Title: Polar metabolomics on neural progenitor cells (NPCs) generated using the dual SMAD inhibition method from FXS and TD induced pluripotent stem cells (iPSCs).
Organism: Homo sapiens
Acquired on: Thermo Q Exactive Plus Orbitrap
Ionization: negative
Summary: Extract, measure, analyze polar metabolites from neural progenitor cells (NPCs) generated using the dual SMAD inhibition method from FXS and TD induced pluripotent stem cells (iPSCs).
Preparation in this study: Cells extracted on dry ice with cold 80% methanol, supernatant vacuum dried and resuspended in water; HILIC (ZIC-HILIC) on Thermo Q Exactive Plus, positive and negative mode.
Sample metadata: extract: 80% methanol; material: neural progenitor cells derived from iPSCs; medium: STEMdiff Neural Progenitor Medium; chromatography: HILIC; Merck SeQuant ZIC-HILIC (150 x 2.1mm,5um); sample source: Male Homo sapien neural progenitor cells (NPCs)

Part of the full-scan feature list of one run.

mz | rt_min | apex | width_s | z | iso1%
215.105 | 3.42 | 1.6e5 | 26 | - | -
181.072 | 3.42 | 1.5e5 | 6 | - | -
209.067 | 3.42 | 1.5e5 | 10 | - | -
163.025 | 3.42 | 1.4e5 | 7 | - | -
140.034 | 3.42 | 1.3e5 | 14 | - | -
148.014 | 3.42 | 1.3e5 | 13 | - | -
173.065 | 3.42 | 1.3e5 | 16 | - | -
195.088 | 3.42 | 1.3e5 | 7 | - | -
111.019 | 3.45 | 1.1e6 | 16 | - | -
104.024 | 3.45 | 5.5e5 | 7 | - | -
76.003 | 3.45 | 5.1e5 | 7 | - | -
153.030 | 3.45 | 3.9e5 | 13 | - | -
123.030 | 3.45 | 3.3e5 | 16 | - | -
79.029 | 3.45 | 3.2e5 | 14 | - | -
72.992 | 3.45 | 3.0e5 | 6 | - | -
219.088 | 3.45 | 2.7e5 | 14 | - | -
168.040 | 3.45 | 2.5e5 | 14 | - | -
139.014 | 3.45 | 2.5e5 | 14 | - | -
167.057 | 3.45 | 2.4e5 | 50 | - | -
121.003 | 3.45 | 2.2e5 | 17 | - | -
192.077 | 3.45 | 1.9e5 | 36 | - | -
176.093 | 3.45 | 1.5e5 | 16 | - | -
195.052 | 3.45 | 1.4e5 | 14 | - | -
126.066 | 3.45 | 1.4e5 | 11 | - | -
101.034 | 3.45 | 1.3e5 | 49 | - | -
166.025 | 3.45 | 1.3e5 | 27 | - | -
165.030 | 3.45 | 1.3e5 | 9 | - | -
153.981 | 3.47 | 1.5e5 | 10 | - | -
108.032 | 3.50 | 2.7e5 | 26 | - | -
110.071 | 3.50 | 1.5e5 | 37 | - | -
134.059 | 3.50 | 1.4e5 | 14 | - | -
120.032 | 3.50 | 1.3e5 | 7 | - | -
136.014 | 3.52 | 3.0e5 | 24 | - | -
119.043 | 3.52 | 2.0e5 | 47 | - | -
211.073 | 3.54 | 4.7e5 | 17 | - | -
182.046 | 3.54 | 3.0e5 | 27 | - | -
144.019 | 3.54 | 2.6e5 | 27 | - | -
178.072 | 3.54 | 2.3e5 | 37 | - | -
174.041 | 3.54 | 2.2e5 | 46 | - | -
170.071 | 3.54 | 1.7e5 | 7 | - | -
131.060 | 3.54 | 1.5e5 | 34 | - | -
220.028 | 3.54 | 1.4e5 | 17 | - | -
201.041 | 3.54 | 1.4e5 | 16 | - | -
181.051 | 3.54 | 1.4e5 | 16 | - | -
124.039 | 3.57 | 1.4e5 | 43 | - | -
163.050 | 3.57 | 1.4e5 | 20 | - | -
141.020 | 3.57 | 1.3e5 | 14 | - | -
145.059 | 3.57 | 1.3e5 | 14 | - | -
80.964 | 3.59 | 5.8e5 | 115 | - | -
87.044 | 3.61 | 7.8e5 | 36 | - | -
203.001 | 3.64 | 4.7e5 | 11 | - | -
96.008 | 3.66 | 7.3e5 | 37 | - | -
98.035 | 3.66 | 5.9e5 | 9 | - | -
204.088 | 3.66 | 5.6e5 | 11 | - | -
76.987 | 3.66 | 4.5e5 | 9 | - | -
187.073 | 3.66 | 3.2e5 | 19 | - | -
164.065 | 3.66 | 3.1e5 | 9 | - | -
93.044 | 3.66 | 3.0e5 | 36 | - | -
135.038 | 3.66 | 2.9e5 | 37 | - | -
126.030 | 3.66 | 2.7e5 | 36 | - | -
85.028 | 3.66 | 2.6e5 | 90 | - | -
132.029 | 3.66 | 2.5e5 | 6 | - | -
160.070 | 3.66 | 2.3e5 | 27 | - | -
182.056 | 3.66 | 2.1e5 | 24 | - | -
176.065 | 3.66 | 1.9e5 | 10 | - | -
85.003 | 3.66 | 1.8e5 | 9 | - | -
207.052 | 3.66 | 1.7e5 | 24 | - | -
154.025 | 3.66 | 1.7e5 | 11 | - | -
179.093 | 3.66 | 1.5e5 | 23 | - | -
174.086 | 3.66 | 1.5e5 | 23 | - | -
167.045 | 3.66 | 1.4e5 | 34 | - | -
171.030 | 3.66 | 1.3e5 | 26 | - | -
96.032 | 3.66 | 1.3e5 | 6 | - | -
134.071 | 3.69 | 9.7e5 | 47 | - | -
135.030 | 3.69 | 6.9e5 | 20 | - | -
132.019 | 3.69 | 6.0e5 | 37 | - | -
127.050 | 3.69 | 5.5e5 | 47 | - | -
76.003 | 3.69 | 4.3e5 | 11 | - | -
133.991 | 3.69 | 3.1e5 | 14 | - | -
150.055 | 3.69 | 2.6e5 | 16 | - | -
168.040 | 3.69 | 2.4e5 | 9 | - | -
72.992 | 3.69 | 2.2e5 | 17 | - | -
163.069 | 3.69 | 1.6e5 | 27 | - | -
101.982 | 3.69 | 1.6e5 | 7 | - | -
112.998 | 3.69 | 1.6e5 | 10 | - | -
192.041 | 3.69 | 1.5e5 | 39 | - | -
160.087 | 3.69 | 1.3e5 | 10 | - | -
158.046 | 3.71 | 8.6e5 | 36 | - | -
200.094 | 3.71 | 7.3e5 | 21 | - | -
107.049 | 3.71 | 3.4e5 | 47 | - | -
172.070 | 3.71 | 3.1e5 | 27 | - | -
191.082 | 3.71 | 2.8e5 | 21 | - | -
119.035 | 3.71 | 2.7e5 | 9 | - | -
146.046 | 3.71 | 2.3e5 | 10 | - | -
206.068 | 3.71 | 2.2e5 | 7 | - | -
180.041 | 3.71 | 2.2e5 | 37 | - | -
151.070 | 3.71 | 2.1e5 | 11 | - | -
149.071 | 3.71 | 2.0e5 | 19 | - | -
197.057 | 3.71 | 1.8e5 | 10 | - | -
176.093 | 3.71 | 1.7e5 | 9 | - | -
226.084 | 3.71 | 1.6e5 | 11 | - | -
204.052 | 3.71 | 1.6e5 | 9 | - | -
186.067 | 3.71 | 1.5e5 | 9 | - | -
96.019 | 3.71 | 1.5e5 | 14 | - | -
195.052 | 3.71 | 1.5e5 | 10 | - | -
256.095 | 3.71 | 1.4e5 | 9 | - | -
103.029 | 3.71 | 1.3e5 | 9 | - | -
178.081 | 3.71 | 1.3e5 | 9 | - | -
130.086 | 3.78 | 1.3e5 | 7 | - | -
166.050 | 3.83 | 2.1e5 | 17 | - | -
117.019 | 3.88 | 8.2e5 | 7 | - | -
232.084 | 3.88 | 3.7e5 | 10 | - | -
149.054 | 3.88 | 2.9e5 | 20 | - | -
217.084 | 3.88 | 2.4e5 | 10 | - | -
220.084 | 3.88 | 2.2e5 | 7 | - | -
258.921 | 3.88 | 1.8e5 | 59 | - | -
181.072 | 3.88 | 1.8e5 | 9 | - | -
171.030 | 3.88 | 1.5e5 | 9 | - | -
219.052 | 3.88 | 1.5e5 | 13 | - | -
245.116 | 3.88 | 1.5e5 | 5 | - | -
174.030 | 3.88 | 1.4e5 | 20 | - | -
192.088 | 3.88 | 1.4e5 | 16 | - | -
148.014 | 3.88 | 1.4e5 | 9 | - | -
195.052 | 3.88 | 1.4e5 | 6 | - | -
165.066 | 3.88 | 1.4e5 | 7 | - | -
120.032 | 3.88 | 1.3e5 | 6 | - | -
175.098 | 3.88 | 1.3e5 | 11 | - | -
134.059 | 3.88 | 1.3e5 | 7 | - | -
110.071 | 3.88 | 1.3e5 | 7 | - | -
192.052 | 3.88 | 1.3e5 | 6 | - | -
100.998 | 3.90 | 4.2e5 | 7 | - | -
162.959 | 3.95 | 2.2e5 | 50 | - | -
252.088 | 3.95 | 1.8e5 | 17 | - | -
220.936 | 3.95 | 1.5e5 | 43 | - | -
238.109 | 3.95 | 1.5e5 | 8 | - | -
136.990 | 3.97 | 2.0e5 | 16 | - | -
122.032 | 3.97 | 1.5e5 | 17 | - | -
171.102 | 3.97 | 1.3e5 | 17 | - | -
162.022 | 4.00 | 9.5e5 | 19 | - | -
192.033 | 4.00 | 5.6e5 | 20 | - | -
122.966 | 4.02 | 1.8e5 | 31 | - | -
117.020 | 4.04 | 4.1e5 | 7 | - | -
134.046 | 4.04 | 3.4e5 | 16 | - | -
106.036 | 4.04 | 2.2e5 | 10 | - | -
154.025 | 4.04 | 1.3e5 | 7 | - | -
85.003 | 4.07 | 1.6e5 | 7 | - | -
103.998 | 4.09 | 1.7e5 | 44 | - | -
102.055 | 4.12 | 1.4e5 | 53 | - | -
242.105 | 4.14 | 3.7e5 | 3 | - | -
226.073 | 4.14 | 3.7e5 | 3 | - | -
257.116 | 4.14 | 2.9e5 | 3 | - | -
240.089 | 4.14 | 2.8e5 | 3 | - | -
197.083 | 4.14 | 2.3e5 | 11 | - | -
144.019 | 4.14 | 2.2e5 | 19 | - | -
220.084 | 4.14 | 2.2e5 | 4 | - | -
246.100 | 4.14 | 2.2e5 | 3 | - | -
174.041 | 4.14 | 2.1e5 | 10 | - | -
201.041 | 4.14 | 1.8e5 | 6 | - | -
174.030 | 4.14 | 1.8e5 | 7 | - | -
170.072 | 4.14 | 1.7e5 | 7 | - | -
198.041 | 4.14 | 1.6e5 | 6 | - | -
110.071 | 4.14 | 1.5e5 | 16 | - | -
199.098 | 4.14 | 1.4e5 | 36 | - | -
175.098 | 4.14 | 1.4e5 | 9 | - | -
131.060 | 4.14 | 1.3e5 | 11 | - | -
181.051 | 4.14 | 1.3e5 | 7 | - | -
148.070 | 4.14 | 1.3e5 | 6 | - | -
304.084 | 4.16 | 2.8e5 | 20 | - | -
220.090 | 4.16 | 2.3e5 | 6 | - | -
326.066 | 4.16 | 1.6e5 | 24 | 1 | 13
260.094 | 4.17 | 6.3e5 | 20 | - | -
394.067 | 4.17 | 2.7e5 | 13 | 1 | 16
79.955 | 4.19 | 1.9e5 | 18 | - | -
103.039 | 4.19 | 1.8e5 | 26 | - | -
94.003 | 4.21 | 1.1e6 | 6 | - | -
75.007 | 4.21 | 9.1e5 | 152 | - | -
74.023 | 4.21 | 8.6e5 | 7 | - | -
76.003 | 4.21 | 7.2e5 | 6 | - | -
115.014 | 4.21 | 6.9e5 | 6 | - | -
117.019 | 4.21 | 5.9e5 | 6 | - | -
97.003 | 4.21 | 5.4e5 | 6 | - | -
76.987 | 4.21 | 5.2e5 | 6 | - | -
100.998 | 4.21 | 4.7e5 | 7 | - | -
84.019 | 4.21 | 3.6e5 | 6 | - | -
218.068 | 4.21 | 2.9e5 | 10 | - | -
217.073 | 4.21 | 2.8e5 | 11 | - | -
109.003 | 4.21 | 2.8e5 | 7 | - | -
132.029 | 4.21 | 2.5e5 | 6 | - | -
85.003 | 4.21 | 2.3e5 | 7 | - | -
206.068 | 4.21 | 2.1e5 | 11 | - | -
194.056 | 4.21 | 2.0e5 | 17 | - | -
123.038 | 4.21 | 1.9e5 | 6 | - | -
129.029 | 4.21 | 1.9e5 | 6 | - | -
101.982 | 4.21 | 1.7e5 | 6 | - | -
179.093 | 4.21 | 1.7e5 | 10 | - | -
154.025 | 4.21 | 1.6e5 | 7 | - | -
209.068 | 4.21 | 1.5e5 | 16 | - | -
163.025 | 4.21 | 1.5e5 | 24 | - | -
215.105 | 4.21 | 1.5e5 | 10 | - | -
96.032 | 4.21 | 1.5e5 | 6 | - | -
